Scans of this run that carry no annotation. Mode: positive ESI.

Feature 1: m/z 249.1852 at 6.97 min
mz,intensity
55.0549,7
69.0705,5
81.0705,4
83.0860,6
93.0703,5
95.0860,14
97.1016,5
105.0702,4
107.0859,12
109.1015,11
119.0858,13
121.1014,9
133.1013,21
135.1170,6
147.1169,19
149.1325,4
153.0912,6
161.1326,10
167.1066,7
175.1483,4
203.1796,100
204.1830,13
249.1847,4

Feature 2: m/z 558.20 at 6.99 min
mz,intensity
63.9257,5
471.1595,11
472.1628,6
480.1725,5
483.1600,29
484.1642,17
486.1862,5
494.1891,17
495.1914,11
496.1661,8
497.1747,16
498.1832,27
499.1511,55
500.1593,49
501.1655,13
514.1786,100
515.1826,77
516.1879,16
527.1496,15
528.1539,9
529.2027,48
530.2055,37
539.1859,9
540.1907,8
542.1736,68
543.1774,57
544.1806,9
558.2001,32

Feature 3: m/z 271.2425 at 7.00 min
mz,intensity
67.0549,10
69.0706,15
81.0705,43
83.0861,9
93.0704,22
95.0861,78
105.0704,19
107.0860,41
109.1016,69
119.0860,22
121.1015,39
123.1171,28
133.1015,16
135.1171,29
145.1015,13
147.1170,26
149.1326,41
159.1170,19
161.1326,48
163.1483,34
173.1326,14
175.1484,39
177.1639,18
187.1481,15
189.1643,15
201.1638,26
215.1797,39
271.2421,100

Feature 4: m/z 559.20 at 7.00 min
mz,intensity
472.1633,10
481.1765,5
483.1564,5
484.1634,27
485.1685,10
487.1897,5
495.1913,15
496.1971,7
497.1714,8
498.1794,16
499.1906,21
500.1563,58
501.1634,37
502.1717,7
514.1777,8
515.1821,100
516.1861,54
517.1915,10
525.1641,6
528.1531,15
529.1478,6
530.2055,49
531.2085,24
540.1895,10
541.1940,5
543.1776,81
544.1808,43
559.2039,25

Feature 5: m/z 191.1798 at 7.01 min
mz,intensity
55.0550,7
57.0706,3
67.0549,3
69.0706,23
81.0705,10
83.0861,15
93.0704,17
95.0861,65
96.0892,3
97.1016,8
107.0860,36
109.1016,38
121.1015,72
122.1049,5
123.1173,7
135.1170,65
136.1206,4
149.1326,21
163.1479,3
191.1796,100

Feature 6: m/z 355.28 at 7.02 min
mz,intensity
55.0550,10
57.0706,11
67.0550,23
69.0706,23
79.0549,8
81.0705,49
83.0861,20
93.0704,15
95.0860,51
97.1016,18
107.0859,14
109.1016,36
111.1171,7
119.0859,17
121.1014,28
123.1171,18
133.1014,18
135.1171,16
147.1168,13
149.1327,12
161.1327,12
163.1480,10
175.1486,8
189.1637,8
245.2262,13
263.2374,10
308.9001,11
355.2825,100

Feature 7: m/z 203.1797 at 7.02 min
mz,intensity
55.0551,5
67.0549,5
69.0706,10
79.0549,3
81.0705,17
83.0862,5
91.0548,6
93.0704,8
95.0861,39
105.0704,35
107.0860,21
109.1017,30
112.9672,3
119.0860,39
121.1016,19
123.1172,6
133.1015,52
134.1048,4
135.1170,5
145.1023,3
147.1171,64
148.1203,6
159.1173,3
161.1327,28
174.1404,3
175.1485,13
188.0830,3
203.1798,100

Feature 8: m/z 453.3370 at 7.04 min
mz,intensity
69.0706,13
81.0705,20
95.0861,42
105.0340,35
107.0860,25
109.1017,34
119.0859,65
121.1016,29
123.1173,14
133.1016,26
135.1170,15
145.1015,27
147.1171,20
149.1327,13
159.1171,35
161.1327,28
163.1483,27
173.1328,41
175.1485,18
177.1641,14
185.1327,13
187.1484,50
189.1640,39
199.1485,14
201.1642,100
203.1798,24
205.1592,39
407.3323,24

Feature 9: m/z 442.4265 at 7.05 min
mz,intensity
56.0503,5
57.0706,5
60.0452,100
67.0550,4
69.0705,7
74.0607,5
81.0705,9
83.0863,6
95.0862,9
97.1016,5
109.1016,6
121.1016,4
165.0911,5
186.1855,31
252.2689,5
264.2691,5
270.2792,7
282.2794,24
283.2833,4
300.2901,13

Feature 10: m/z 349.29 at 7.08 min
mz,intensity
57.0710,15
67.0551,14
71.0864,13
81.0708,34
89.0610,13
93.0705,13
95.0862,21
97.1020,10
99.0809,10
107.0861,9
109.1018,21
133.1018,20
147.1178,11
349.2918,100

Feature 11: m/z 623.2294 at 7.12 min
mz,intensity
236.1200,21
237.1267,4
252.1150,5
253.1224,12
264.1147,10
265.1224,16
266.1301,17
267.1368,5
269.1177,4
281.1176,67
282.1223,11
295.1333,6
296.1411,100
297.1446,11
548.1823,7
563.2094,4
579.2053,5
580.2076,5
593.1816,7
608.2047,9

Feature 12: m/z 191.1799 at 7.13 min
mz,intensity
55.0550,5
57.0707,4
67.0549,3
69.0706,22
79.0549,3
81.0705,10
83.0862,13
93.0704,17
95.0861,60
96.0895,3
97.1017,8
107.0860,35
109.1016,33
111.1172,3
121.1015,69
122.1050,4
123.1172,6
135.1171,59
136.1204,4
149.1327,18
191.1797,100

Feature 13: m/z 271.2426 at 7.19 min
mz,intensity
67.0548,11
69.0705,14
81.0703,50
93.0702,19
95.0858,68
105.0701,15
107.0858,46
109.1013,70
119.0856,26
121.1012,49
123.1169,31
133.1011,22
135.1168,30
145.1010,13
147.1166,36
149.1323,54
159.1165,16
161.1322,44
163.1480,31
173.1323,11
175.1479,40
177.1636,13
187.1481,16
189.1635,15
201.1638,28
215.1791,42
229.1942,10
271.2416,100

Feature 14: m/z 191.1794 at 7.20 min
mz,intensity
55.0548,5
57.0704,4
67.0547,3
69.0704,24
79.0545,4
81.0703,11
83.0859,13
93.0702,19
95.0858,61
96.0891,3
97.1015,9
107.0857,36
109.1014,37
121.1013,71
122.1046,5
123.1166,5
133.1011,4
135.0802,3
135.1167,63
136.1199,4
149.1324,17
163.0275,3
191.1792,100

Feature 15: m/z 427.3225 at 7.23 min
mz,intensity
55.0551,8
57.0708,21
67.0551,7
69.0707,100
71.0863,6
81.0706,15
83.0862,27
93.0706,10
95.0862,22
97.1020,7
105.0341,7
105.0703,6
107.0861,13
109.1018,14
119.0859,7
121.1016,12
123.1170,5
133.1015,7
135.1172,13
145.1015,8
147.1172,7
149.1327,5
159.1174,6
165.0915,5
185.1330,5
203.1430,6
269.1188,6
381.3168,10

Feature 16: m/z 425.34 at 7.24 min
mz,intensity
57.0708,24
69.0707,100
81.0706,48
83.0863,42
93.0706,29
95.0862,91
105.0341,46
107.0861,56
109.1017,68
119.0862,42
121.1016,45
123.1173,28
133.1015,35
135.1172,61
137.0966,19
145.1015,22
147.1171,27
149.1331,24
159.1171,25
161.1328,22
163.1484,28
175.1485,32
187.1487,21
189.0914,28
191.1801,30
203.1437,85
217.1594,49
231.1384,30

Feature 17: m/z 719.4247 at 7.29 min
mz,intensity
67.0550,1
94.0270,1
105.0342,1
107.0495,2
133.0650,4
163.0480,1
301.1782,1
370.1988,7
371.2038,1
441.2364,20
442.2401,3
663.3636,1
719.4245,100

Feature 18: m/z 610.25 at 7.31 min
mz,intensity
241.1224,15
269.1174,100
270.1208,39
297.1123,18
298.1160,13
309.1121,6
311.1280,4
312.1353,12
313.1398,10

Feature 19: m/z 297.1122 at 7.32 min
mz,intensity
254.0940,33
255.0980,4
269.1175,100
270.1208,11
297.1125,27

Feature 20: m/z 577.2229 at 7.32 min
mz,intensity
227.1069,5
241.1225,39
253.1226,16
255.1019,43
256.1066,6
269.1175,75
270.1210,8
281.1171,16
295.1330,20
297.1124,20
309.1125,100
310.1158,12

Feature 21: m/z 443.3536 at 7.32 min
mz,intensity
55.0551,8
57.0707,14
69.0706,22
71.0862,12
81.0705,21
83.0861,15
95.0860,22
97.1016,12
107.0860,11
109.1016,17
121.1013,8
123.1169,9
133.1014,15
147.1175,9
149.0963,8
165.0913,71
177.0910,13
183.1172,9
191.1069,10
201.1277,10
205.1222,11
267.1743,9
285.1850,9
317.2477,10
365.3220,8
407.3315,18
425.3430,11
443.3503,100

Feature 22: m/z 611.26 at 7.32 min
mz,intensity
241.1225,15
242.1258,13
269.1175,100
270.1208,97
271.1235,20
297.1123,14
298.1159,19
299.1194,10
309.1126,5
310.1157,4
311.1269,4
312.1344,13
313.1393,14
314.1431,7

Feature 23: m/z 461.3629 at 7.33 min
mz,intensity
57.0706,11
63.8832,20
69.0705,19
71.0860,6
81.0704,25
83.0862,14
93.0703,5
95.0859,24
97.1015,9
107.0855,6
109.1014,16
111.1167,5
121.1014,5
123.1170,13
137.0592,10
139.0757,13
151.0750,5
164.0832,20
165.0545,8
165.0910,100
166.0945,6
167.0702,7
177.0910,19
179.0696,5
193.0858,6
205.1221,15
397.3438,6
444.3582,6

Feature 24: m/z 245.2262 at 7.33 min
mz,intensity
55.0549,8
57.0706,9
67.0549,7
69.0705,15
81.0704,23
83.0860,16
93.0703,13
95.0859,38
97.1015,18
105.0702,11
107.0858,26
109.1014,32
119.0857,18
121.1013,29
123.1170,30
125.0959,6
133.1012,20
135.1168,26
137.1324,15
147.1167,22
149.1324,35
161.1324,26
163.1481,36
175.1481,42
176.1512,6
189.1637,48
203.1794,20
245.2262,100

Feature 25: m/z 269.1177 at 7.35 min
mz,intensity
209.0965,8
210.1038,5
226.0991,12
238.0990,6
241.1226,67
242.1260,9
254.0941,71
255.0977,9
269.1176,100

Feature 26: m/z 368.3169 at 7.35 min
mz,intensity
55.0550,9
57.0707,7
60.0452,33
67.0550,5
69.0706,21
71.0863,5
81.0705,13
83.0862,23
93.0704,4
95.0860,14
97.1017,19
107.0858,4
109.1016,10
111.1172,6
119.0856,4
121.1016,6
123.1171,5
133.1016,4
135.1169,5
142.1592,15
147.1169,5
182.1543,6
200.1650,6
308.2951,35
309.2991,5
326.3058,100
327.3089,13
368.3192,4

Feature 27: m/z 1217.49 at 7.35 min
mz,intensity
269.1175,77
270.1210,10
283.1331,6
297.1125,100
298.1161,22
311.1281,25
312.1357,56
313.1396,13

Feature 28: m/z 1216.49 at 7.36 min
mz,intensity
269.1187,59
283.1344,4
297.1138,100
298.1177,9
311.1295,18
312.1372,52
313.1412,5

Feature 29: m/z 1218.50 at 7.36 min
mz,intensity
241.1237,7
269.1188,100
270.1223,25
279.1031,5
283.1344,12
297.1139,67
298.1177,29
299.1230,5
309.1139,6
311.1295,44
312.1364,54
313.1408,19

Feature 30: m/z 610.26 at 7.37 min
mz,intensity
241.1232,14
251.1078,4
269.1182,100
270.1217,36
279.1025,5
283.1337,16
284.1372,5
297.1132,22
298.1172,15
309.1131,5
311.1289,23
312.1358,36
313.1401,16

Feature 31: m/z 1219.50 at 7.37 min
mz,intensity
241.1232,8
269.1183,100
270.1217,46
271.1247,7
279.1026,5
283.1338,12
284.1373,6
297.1133,54
298.1170,34
299.1208,10
309.1134,6
311.1290,43
312.1352,58
313.1399,27
314.1433,6

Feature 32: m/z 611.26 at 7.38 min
mz,intensity
241.1226,15
242.1259,12
251.1066,5
252.1107,5
255.1003,4
269.1176,100
270.1210,97
271.1240,24
279.1022,6
280.1056,6
283.1331,16
284.1366,16
297.1126,19
298.1163,24
299.1205,13
309.1123,4
310.1161,5
311.1282,20
312.1340,45
313.1390,36
314.1425,12

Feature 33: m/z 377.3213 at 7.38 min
mz,intensity
55.0550,4
57.0707,18
69.0706,100
81.0705,18
83.0862,23
95.0861,7
107.0860,6
109.1017,8
121.1016,4
157.1014,25
159.1171,17
171.1171,4
183.1171,7
197.1329,4
199.1484,4
211.1483,5
251.1798,8
252.1872,8
253.1948,6
377.3212,12

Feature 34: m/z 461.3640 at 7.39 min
mz,intensity
55.0550,14
57.0707,25
69.0706,40
71.0862,15
81.0705,43
83.0861,29
93.0705,11
95.0861,50
97.1016,17
107.0861,12
109.1016,38
111.1172,10
121.1016,11
123.1171,19
137.0600,23
139.0757,28
149.0963,11
151.0757,16
153.0910,10
164.0834,19
165.0550,17
165.0912,100
167.0705,17
177.0912,39
179.0706,12
193.0863,10
205.1228,20
443.3519,8

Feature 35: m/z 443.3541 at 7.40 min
mz,intensity
55.0550,22
57.0707,57
69.0707,77
71.0863,43
81.0706,88
83.0862,59
85.1020,27
93.0705,24
95.0861,88
97.1017,40
105.0706,24
107.0859,37
109.1017,76
119.0860,25
121.1017,34
123.1173,40
133.1013,30
135.1172,31
145.1012,25
147.1172,27
149.0965,20
157.1015,19
159.1170,31
165.0914,100
171.1169,18
177.0914,50
205.1229,22
239.1793,19

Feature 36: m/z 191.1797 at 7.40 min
mz,intensity
55.0550,7
57.0709,6
67.0550,4
69.0706,26
79.0549,5
81.0706,14
83.0862,16
93.0705,22
95.0862,66
96.0895,4
97.1018,12
107.0861,40
109.1017,47
121.1017,78
122.1050,4
123.1173,7
133.1017,4
135.1172,73
136.1207,4
149.1329,24
191.1799,100

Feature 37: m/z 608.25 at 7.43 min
mz,intensity
241.1235,8
269.1190,100
270.1230,7
283.1349,7
297.1141,72
298.1182,8
311.1299,12
312.1377,55
313.1412,5

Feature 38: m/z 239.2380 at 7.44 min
mz,intensity
55.0552,16
57.0708,100
67.0551,31
69.0707,23
71.0864,67
81.0707,40
83.0863,27
85.1020,27
89.0605,5
95.0863,62
97.1020,12
109.1019,21
123.1174,5

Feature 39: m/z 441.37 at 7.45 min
mz,intensity
55.0551,15
57.0708,26
67.0550,16
69.0707,77
81.0706,60
83.0862,42
93.0705,22
95.0862,100
97.1020,22
107.0861,38
109.1017,58
119.0859,18
121.1016,39
123.1172,38
133.1016,27
135.1173,31
137.1329,41
147.1169,21
149.1329,22
151.0760,17
161.1328,15
165.0914,31
175.1486,16
177.0915,26
177.1644,20
179.0708,26
189.1643,20
203.1799,23

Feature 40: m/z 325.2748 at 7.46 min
mz,intensity
55.0551,7
57.0344,8
57.0708,98
67.0550,39
69.0707,16
71.0864,100
79.0550,10
81.0707,69
83.0864,12
85.0656,6
93.0706,15
95.0862,52
97.1020,10
105.0706,7
107.0861,9
109.1018,23
121.1018,29
123.0809,10
123.1174,27
127.1123,6
135.1173,10
139.1122,15
141.1278,40
169.1230,11
169.1592,25
183.1386,93
184.1426,7
251.2382,9

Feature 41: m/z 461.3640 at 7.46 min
mz,intensity
55.0551,20
57.0708,46
63.9511,22
67.0550,19
69.0707,76
71.0864,29
81.0706,74
83.0862,62
85.1020,19
95.0862,100
97.1019,43
107.0862,20
109.1018,64
111.1175,20
123.1173,31
137.0602,45
139.0757,77
151.0757,38
165.0553,40
165.0914,68
167.0708,41
177.0916,81
179.0710,22
181.0868,19
193.0866,24
205.1227,27
397.3467,25
443.3533,19

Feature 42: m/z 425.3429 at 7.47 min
mz,intensity
63.9867,6
69.0707,11
81.0706,11
83.0863,7
95.0862,21
107.0862,11
109.1017,17
119.0860,8
121.1016,10
123.1173,7
133.1015,10
135.1174,9
137.1328,6
147.1171,9
149.1327,9
161.1328,8
163.1487,7
175.1490,6
177.1645,7
187.1484,6
189.1642,6
191.1798,6
203.1436,38
205.1592,100
206.1627,9
217.1595,6
407.3312,6
425.3438,22

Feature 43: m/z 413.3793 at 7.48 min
mz,intensity
57.0708,45
67.0551,27
69.0707,66
71.0863,40
81.0706,83
83.0862,36
85.1019,30
93.0705,25
95.0862,93
97.1018,39
105.0705,50
107.0860,41
109.1018,52
119.0859,24
121.1016,45
123.1173,32
133.1016,51
135.1173,42
145.1015,38
147.1172,41
149.1329,30
159.1172,100
161.1329,49
173.1329,46
201.1644,27
213.1643,36
395.3688,43
413.3788,26

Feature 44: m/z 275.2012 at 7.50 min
mz,intensity
119.0860,5
121.1016,6
159.1172,11
173.1330,9
187.1487,15
229.1957,100
230.1990,13
275.2011,7

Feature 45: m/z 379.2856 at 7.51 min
mz,intensity
55.0551,15
57.0343,5
57.0708,10
67.0551,71
69.0707,31
79.0550,18
81.0706,100
83.0862,21
91.0549,9
93.0705,24
95.0862,90
97.1017,11
105.0705,9
107.0862,18
109.1018,43
117.0552,7
119.0859,12
121.1017,19
123.1174,20
133.1016,13
135.1171,10
137.1328,7
147.1175,8
149.1331,6
161.1327,7
163.1487,6
175.1488,5
263.2382,5

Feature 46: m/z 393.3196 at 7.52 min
mz,intensity
55.0555,12
57.0712,20
67.0555,9
69.0713,100
71.0869,9
81.0713,45
83.0869,49
93.0713,12
95.0869,32
97.1026,12
105.0715,10
107.0870,17
109.1026,21
119.0871,14
121.1026,13
123.1182,11
133.1026,24
135.1183,9
145.1026,19
147.1185,14
149.1341,11
157.1030,18
159.1186,36
163.1499,10
185.1347,10
187.1501,13
213.1661,12
393.3182,9

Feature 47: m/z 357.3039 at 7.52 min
mz,intensity
55.0556,28
57.0347,11
57.0712,45
67.0556,43
69.0712,75
71.0869,31
72.0821,48
79.0556,20
81.0712,65
83.0869,69
85.1026,19
93.0712,36
95.0870,75
97.0662,26
97.1026,49
107.0869,39
109.1026,49
111.0819,13
111.1182,17
118.0877,25
121.1026,100
123.1182,18
125.0978,9
135.1183,70
139.1125,9
149.1341,34
163.1500,14
247.2445,16

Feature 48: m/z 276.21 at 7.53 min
mz,intensity
95.0869,5
107.0869,6
119.0870,7
121.1026,9
159.1185,13
173.1343,10
187.1501,19
188.1536,6
229.1975,100
230.2009,47

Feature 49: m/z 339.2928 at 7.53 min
mz,intensity
55.0555,45
57.0348,37
57.0712,37
67.0556,37
69.0712,100
71.0505,5
71.0869,22
79.0556,12
81.0712,55
83.0869,72
85.1025,13
93.0712,21
95.0869,59
97.0662,12
97.1026,47
107.0870,21
109.1026,30
111.0820,7
111.1182,10
121.1026,37
123.1183,9
125.0975,5
135.1183,23
149.0977,4
149.1340,11
177.1294,4
339.2932,10

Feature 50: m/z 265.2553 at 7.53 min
mz,intensity
55.0555,35
57.0712,31
67.0555,53
69.0712,100
71.0505,6
71.0868,18
79.0555,19
81.0712,74
83.0869,90
85.1025,14
93.0713,34
95.0869,87
97.0662,20
97.1025,63
107.0869,27
109.1026,48
111.0818,12
111.1182,30
121.1026,74
123.1184,16
135.1183,59
137.1339,7
149.1339,26
151.1494,8
163.1496,8
165.1656,6
247.2444,16
265.2551,24

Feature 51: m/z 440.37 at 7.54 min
mz,intensity
57.0712,18
69.0713,34
81.0713,41
83.0869,22
93.0714,21
95.0871,98
107.0871,53
109.1027,74
119.0871,36
121.1027,63
123.1185,31
133.1029,44
135.1184,44
137.1343,17
147.1184,34
149.1346,33
161.1343,35
163.1499,43
165.0929,18
175.1504,36
177.1660,20
189.1660,79
190.1695,29
191.1822,39
203.1820,100
204.1851,31
217.1982,25
231.2141,16

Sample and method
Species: Euphorbiaceae
MS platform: Q-Exactive Plus
Preparation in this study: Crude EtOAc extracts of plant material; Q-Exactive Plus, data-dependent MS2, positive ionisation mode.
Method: Q-Exactive Plus, ddMS2, positive mode
Extract: ethyl acetate
Material: plant crude extract
Setting: New Caledonia
Dataset: New Caledonian Euphorbiaceae part1
Accession: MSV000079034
